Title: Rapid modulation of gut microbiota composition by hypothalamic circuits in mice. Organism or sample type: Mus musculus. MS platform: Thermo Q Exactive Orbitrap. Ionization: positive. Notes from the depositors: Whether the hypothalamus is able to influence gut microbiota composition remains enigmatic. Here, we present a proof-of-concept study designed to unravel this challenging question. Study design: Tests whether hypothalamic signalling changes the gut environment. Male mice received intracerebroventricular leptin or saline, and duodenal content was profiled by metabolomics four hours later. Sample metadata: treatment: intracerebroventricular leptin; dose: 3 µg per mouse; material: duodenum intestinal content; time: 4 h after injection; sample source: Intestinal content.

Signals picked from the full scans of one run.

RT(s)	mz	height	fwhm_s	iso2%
1007	72.0808	7.8e5	32	-
1007	79.9897	7.2e5	26	-
1007	141.1134	6.9e5	83	-
1007	317.2180	5.1e5	16	-
1007	338.2069	2.7e5	13	-
1007	298.1506	2.3e5	13	-
1007	333.1918	1.7e5	13	-
1007	388.1281	1.3e5	16	-
1007	132.1072	8.8e4	32	-
1007	230.1861	8.0e4	202	-
1007	123.0997	7.6e4	135	-
1007	655.3595	6.9e4	13	-
1007	374.2395	6.8e4	13	-
1007	93.0651	4.8e4	77	-
1007	377.2987	4.8e4	132	-
1007	132.1425	4.3e4	35	-
1010	105.0423	2.1e6	35	-
1010	570.3242	1.5e6	16	7
1010	347.2284	5.3e5	16	-
1010	388.2548	3.0e5	32	-
1010	333.2128	2.3e5	13	-
1010	285.1190	2.1e5	13	-
1010	373.2189	1.8e5	22	-
1010	285.6656	1.4e5	16	-
1010	414.2454	1.3e5	16	-
1010	186.1237	1.3e5	22	-
1010	592.3066	1.1e5	13	-
1010	340.1611	1.0e5	16	-
1010	459.2921	8.1e4	19	-
1010	172.1205	7.4e4	13	-
1010	166.0804	7.1e4	32	-
1010	395.2033	6.1e4	22	-
1010	118.0818	5.4e4	48	-
1014	214.6468	1.7e6	19	-
1014	122.0844	7.4e5	64	-
1014	343.2084	3.5e5	22	-
1014	242.6417	2.5e5	19	-
1014	342.1767	1.6e5	16	-
1014	147.1053	1.1e5	13	-
1014	428.2863	1.1e5	13	-
1014	289.1867	8.5e4	16	-
1017	155.1269	1.7e6	13	-
1017	79.9898	7.3e5	80	-
1017	272.1713	4.8e5	13	-
1017	187.1804	4.1e5	16	-
1017	129.1022	4.1e5	22	-
1017	148.1098	3.0e5	13	-
1017	146.1651	2.8e5	19	-
1017	169.0945	2.6e5	19	-
1017	191.0765	2.0e5	16	-
1017	137.1035	1.9e5	13	-
1017	83.0811	1.4e5	48	-
1017	247.0373	1.3e5	16	-
1017	152.0220	1.1e5	61	-
1017	288.6657	1.0e5	16	-
1017	228.1704	6.0e4	29	-
1020	136.0481	8.0e5	90	-
1020	84.0808	6.0e5	77	-
1020	232.1652	5.0e5	13	-
1020	276.1914	2.0e5	13	-
1020	462.2664	2.0e5	13	-
1020	386.2394	1.5e5	16	-
1020	315.2010	1.4e5	19	-
1020	560.3400	1.2e5	13	-
1020	576.3224	4.9e4	13	-
1023	185.1284	2.1e6	16	-
1023	246.1809	1.9e6	16	-
1023	369.2492	7.6e5	16	-
1023	147.0764	6.7e5	157	-
1023	88.1121	3.8e5	717	-
1023	173.1284	1.5e5	26	-
1023	310.1755	1.5e5	13	-
1023	284.1348	1.4e5	13	-
1023	323.1689	1.3e5	13	-
1023	430.2404	7.6e4	16	-
1023	363.2236	7.3e4	13	-
1023	103.1230	6.9e4	26	-
1023	120.0947	6.8e4	93	-
1023	171.1127	6.6e4	64	-
1026	506.3009	2.2e5	13	-
1026	249.0956	1.8e5	22	-
1026	361.2189	1.5e5	13	-
1026	83.0396	1.2e5	16	-
1026	110.0598	8.3e4	38	-
1029	205.1546	5.4e5	13	-
1029	123.5943	2.9e5	13	-
1029	288.2279	1.2e5	16	-
1029	241.1292	1.2e5	13	-
1029	475.2409	8.9e4	13	-
1033	257.1242	1.6e6	13	-
1033	279.1062	2.5e5	13	-
1033	329.1929	1.7e5	13	-
1036	473.2715	1.0e5	13	-
1036	494.2353	7.2e4	16	-
1036	597.8530	6.6e4	32	-
1036	447.2555	5.1e4	16	-
1039	128.0706	8.4e5	45	-
1039	260.1966	4.9e5	16	-
1039	83.0579	3.4e5	45	-
1039	345.2128	2.9e5	19	-
1039	244.1653	2.3e5	13	-
1039	475.2872	1.2e5	10	-
1039	246.1559	9.3e4	13	-
1039	177.0609	6.3e4	13	-
1039	132.1130	4.7e4	42	-
1042	338.1818	4.8e5	16	-
1042	317.1929	4.1e5	16	-
1042	185.0921	5.5e4	209	-
1042	124.0428	5.0e4	119	-
1042	75.0571	4.7e4	145	-
1049	359.2032	9.5e4	19	-
1052	104.0706	1.7e6	64	-
1052	114.0623	3.4e5	64	-
1052	310.1758	2.7e5	16	-
1052	298.1506	1.1e5	13	-
1052	110.0597	8.4e4	42	-
1052	388.2298	6.7e4	13	-
1055	111.0553	1.5e6	13	-
1055	284.1349	8.0e5	13	-
1055	115.0865	6.4e5	55	-
1055	118.0661	2.9e5	13	-
1055	306.1170	1.2e5	13	-
1055	207.6391	7.2e4	13	-
1055	122.0682	4.4e4	87	-
1058	243.1085	6.7e5	23	-
1058	288.2279	2.6e5	16	-
1058	301.1867	1.3e5	16	-
1058	402.2342	6.6e4	13	-
1062	270.1194	7.0e5	19	-
1062	83.0629	3.2e5	39	-
1062	260.1715	2.8e5	16	-
1062	292.1012	1.4e5	23	-
1062	235.0800	1.4e5	16	-
1062	213.6390	1.2e5	19	-
1062	250.1219	7.4e4	45	-
1062	398.1778	6.0e4	16	-
1065	289.1866	3.8e5	16	-
1068	176.1135	4.4e5	58	-
1068	175.1074	1.7e5	16	-
1068	265.0904	1.3e5	23	-
1068	333.1876	1.1e5	16	-
1068	132.1067	8.2e4	36	-
1068	316.1070	8.0e4	16	-
1068	116.0662	7.1e4	29	-
1068	116.0668	7.0e4	58	-
1068	142.9385	6.1e4	77	-
1068	156.1018	4.9e4	119	-
1068	358.2079	4.4e4	29	-
1071	331.1973	2.2e5	16	-
1071	278.1278	1.0e5	29	-
1074	105.0424	2.1e6	80	-
1074	74.0965	1.9e6	80	-
1074	139.1190	1.6e6	16	-
1074	123.0553	1.1e6	145	-
1074	144.9821	9.8e5	125	-
1074	91.0583	9.6e5	16	-
1074	227.1249	8.7e5	112	-
1074	88.0757	8.7e5	295	-
1074	72.0809	8.6e5	142	-
1074	141.1135	6.9e5	325	-
1074	156.0721	5.7e5	39	-
1074	67.0418	4.0e5	174	-
1074	70.0653	3.7e5	26	-
1074	94.0620	3.7e5	16	-
1074	513.3091	3.3e5	16	-
1074	133.0317	2.8e5	26	-
1074	150.0766	1.7e5	16	-
1074	152.0541	1.7e5	36	-
1074	79.0430	1.0e5	16	-
1074	138.1025	7.3e4	26	-
1074	90.0320	6.9e4	13	-
1074	635.5437	6.6e4	129	-
1074	284.1714	5.6e4	64	-
1074	226.1549	5.1e4	167	-
1074	164.0918	5.0e4	26	-
1074	186.0761	4.6e4	87	-
1074	119.0829	4.6e4	39	-
1078	74.0601	1.2e6	122	-
1078	114.0626	3.5e5	61	-
1078	114.0624	3.1e5	55	-
1078	177.1022	2.3e5	61	-
1078	114.0332	1.4e5	45	-
1078	344.1562	1.3e5	19	-
1078	206.0552	1.2e5	119	-
1078	131.1292	9.4e4	19	-
1078	110.0599	8.9e4	42	-
1078	81.0252	4.6e4	280	-
1081	151.6256	8.2e5	16	-
1081	319.1972	3.7e5	16	-
1081	317.1928	1.7e5	13	-
1081	83.0398	1.5e5	36	-
1081	341.1794	6.0e4	16	-
1084	83.0578	3.2e5	51	-
1087	170.1651	6.9e5	16	-
1087	104.1070	6.0e5	158	-
1087	349.2078	5.6e5	13	-
1087	232.1402	5.4e5	13	-
1087	298.1482	1.5e5	13	-
1087	275.1710	1.3e5	13	-
1087	371.1899	8.8e4	13	-
1091	305.1815	2.1e5	13	-
1091	199.1429	9.8e4	13	-
1091	332.1924	8.3e4	22	-
1097	218.1498	1.9e6	13	-
1097	114.0630	3.2e5	19	-
1097	240.1316	2.1e5	13	-
1097	347.2030	1.4e5	16	-
1097	345.2128	4.4e4	19	-
1100	100.0757	2.1e6	19	-
1100	83.0811	1.2e5	32	-
1100	185.1648	1.1e5	16	-
1100	367.1720	7.9e4	35	-
1104	115.0696	1.8e6	170	-
1104	289.1616	4.3e5	13	-
1104	118.0662	1.2e5	16	-
1104	139.0978	9.9e4	122	-
1107	161.1285	1.8e6	16	-
1107	270.1422	3.9e5	13	-
1107	303.1773	2.9e5	13	-
1107	572.2422	1.9e5	16	-
1107	363.1983	1.3e5	23	-
1107	410.7249	6.1e4	13	-
1110	100.0757	2.0e6	19	-
1110	204.1343	6.5e5	13	-
1110	144.1020	3.3e5	22	-
1110	114.0740	6.3e4	32	-
1113	319.1719	9.4e4	13	-
1113	346.2083	5.7e4	16	-
1116	262.1509	1.9e6	13	-
1116	284.1326	1.3e5	13	-
1116	121.0841	5.5e4	68	-
1116	112.0589	5.4e4	38	-
1120	246.1560	8.9e5	16	-
1120	79.9898	6.6e5	254	-
1120	114.0997	9.5e4	22	-
1120	505.2887	5.0e4	13	-
1123	218.1500	1.0e6	13	-
1123	206.1520	5.3e5	16	-
1123	261.1557	4.4e5	13	-
1123	341.1566	1.6e5	13	-
1123	83.0404	1.4e5	19	-
1123	314.1457	1.1e5	16	-
1123	114.0341	1.0e5	19	-
1123	335.1924	9.7e4	13	-
1123	283.1374	8.1e4	13	-
1123	110.0600	7.7e4	22	-
1123	84.0664	5.7e4	48	-
1126	275.1712	2.8e5	13	-
1126	175.1442	8.4e4	26	-
1126	297.1532	7.1e4	13	-
1126	330.2077	4.8e4	13	-
1129	376.2189	8.1e4	13	-
1129	629.2636	6.5e4	19	-
1132	291.1658	4.7e4	13	-
1132	246.1810	4.5e4	13	-
1136	234.1448	1.0e6	13	-
1136	256.1266	1.9e5	16	-
1136	168.1230	1.5e5	646	-
1139	104.0706	1.2e6	93	-
1139	130.1339	1.0e5	13	-
1139	110.0598	9.1e4	16	-
1142	61.0287	3.1e5	64	-
1142	118.0663	1.5e5	26	-
1142	156.1496	1.1e5	13	-
1145	132.0967	6.0e4	36	-
1152	109.0762	7.4e4	29	-
1158	100.0757	1.9e6	39	-
1158	144.9822	1.0e6	84	-
1158	123.0553	9.8e5	74	-
1158	395.7158	6.4e4	16	-
1161	142.9481	1.0e5	93	-
1161	144.1496	8.8e4	13	-
1165	74.0965	1.9e6	174	-
1165	83.0398	1.3e5	58	-
1168	100.0757	1.6e6	22	-
1168	83.0813	1.0e5	19	-
1171	161.1649	1.3e5	16	-
1171	246.1811	9.1e4	13	-
1171	114.0998	7.0e4	16	-
1174	204.1344	4.5e4	32	-
1184	123.9408	1.9e5	106	-
1187	131.1292	3.5e5	16	-
1187	148.9935	3.1e5	87	-
1187	192.9445	2.0e5	87	-
1190	110.0600	8.4e4	29	-
1190	161.1284	7.4e4	29	-
1194	208.9184	6.6e4	87	-
1197	150.0584	1.8e6	93	-
1197	165.9255	7.4e4	84	-
1197	114.0553	6.8e4	51	-
1197	132.1071	5.8e4	51	-
1200	72.0809	5.4e5	35	-
1203	188.1758	9.0e5	16	-
1216	76.0394	2.0e6	87	-
1216	72.0809	5.9e5	39	-
1216	114.0629	3.0e5	48	-
1216	610.5403	1.1e5	547	-
1216	74.0714	8.6e4	71	-
1216	132.1071	6.4e4	29	-
1216	121.0841	5.5e4	109	-
1219	137.0459	2.1e6	67	-
1219	123.0553	9.8e5	29	-
1219	74.0601	9.4e5	42	-
1219	114.0621	3.1e5	119	-
1219	181.9883	1.5e5	23	-
1219	83.0805	1.5e5	45	-
1219	241.9615	4.8e4	74	-
1219	196.0039	4.3e4	19	-
1222	159.1492	1.2e5	16	-
1222	142.0975	4.6e4	96	-
1226	210.9638	9.3e4	58	-
1229	208.0394	4.4e5	42	-
1229	227.0339	1.3e5	45	-
1229	296.9704	6.7e4	26	-
1232	181.0284	6.5e5	45	-
1232	225.0295	3.5e5	52	-
1232	193.9737	2.4e5	52	-
1232	122.5471	1.2e5	39	-
1232	140.0015	6.9e4	32	-
1232	139.0179	6.6e4	48	-
1232	313.9608	6.4e4	29	-
1232	251.9902	5.8e4	61	-
1232	222.0549	5.1e4	32	-
1232	244.0352	4.9e4	52	-
1232	203.0087	4.9e4	61	-
1232	213.0182	4.8e4	42	-
1235	184.0030	3.0e5	52	-
1235	125.9860	2.5e5	45	-
1235	102.0339	1.9e5	32	-
1235	186.0186	1.1e5	52	-
1235	186.0074	7.8e4	45	-
1235	171.0056	6.4e4	42	-
1235	312.9428	6.3e4	52	-
1235	220.9344	5.9e4	55	-
1235	129.1386	5.3e4	26	-
1242	207.9894	5.0e4	61	-
1248	83.0811	1.4e5	42	-
1248	110.0601	1.0e5	90	-
1248	268.9804	8.9e4	84	-
1248	155.0927	5.2e4	23	-
1251	74.0601	9.1e5	58	-
1251	123.0553	9.0e5	32	-
1251	638.5717	9.1e4	444	-
1255	144.9822	1.2e6	100	-
1258	137.0458	2.0e6	39	-
1261	100.0757	2.1e6	39	-
1261	89.0791	4.5e4	280	-
1264	114.0743	4.8e4	132	-
1284	137.0458	2.0e6	29	-
1284	118.0662	8.5e4	39	-
1290	123.0553	9.2e5	26	-
1290	72.0809	5.3e5	51	-
1293	150.0584	1.5e6	13	-
1293	110.0600	8.2e4	32	-
1296	96.0444	1.4e5	630	-
1296	83.0402	1.4e5	71	-
1300	104.0707	1.1e6	39	-
1300	634.5404	1.2e5	540	-
1300	238.0992	5.9e4	161	-
1303	100.0757	2.1e6	16	-
1303	74.0965	1.9e6	71	-
1303	144.9822	1.2e6	42	-
1303	130.1591	8.3e5	841	-
1303	83.0579	3.6e5	26	-
1303	114.0621	3.1e5	61	-
1303	151.0965	1.7e5	534	-
1303	69.0449	1.7e5	701	-
1303	117.0658	1.0e5	32	-
1306	104.0706	1.8e6	13	-
1306	86.0964	1.2e6	13	-
1306	124.1001	1.1e6	13	-
1306	156.0720	6.8e5	13	-
1306	94.0620	6.3e5	13	-
1306	176.1135	5.6e5	16	-
1306	70.0653	4.5e5	13	-
1306	133.0317	4.4e5	13	-
1306	125.0759	3.0e5	22	-
1306	152.0540	2.4e5	13	-
1306	91.0520	2.4e5	13	-
1306	79.0431	1.4e5	13	-
1306	87.0440	1.4e5	13	-
1306	138.1157	1.3e5	13	-
1306	162.0761	1.1e5	32	-
1306	114.0339	1.1e5	103	-
1306	129.1047	9.5e4	23	-
1306	77.0913	7.8e4	19	-
1306	119.0833	6.7e4	26	-
1306	164.0918	5.0e4	52	-
1306	142.9385	4.8e4	300	-
1306	174.1125	4.7e4	93	-
1306	183.0844	4.6e4	55	-
1312	123.0553	9.6e5	23	-
1312	114.0630	2.9e5	32	-
1316	83.0810	1.2e5	32	-
1316	114.0995	8.4e4	32	-
1338	122.0844	9.6e5	13	-
1338	121.0648	5.2e5	13	-
1338	83.0581	2.8e5	49	-
1338	161.0920	2.8e5	13	-
1338	209.9460	1.4e5	258	-
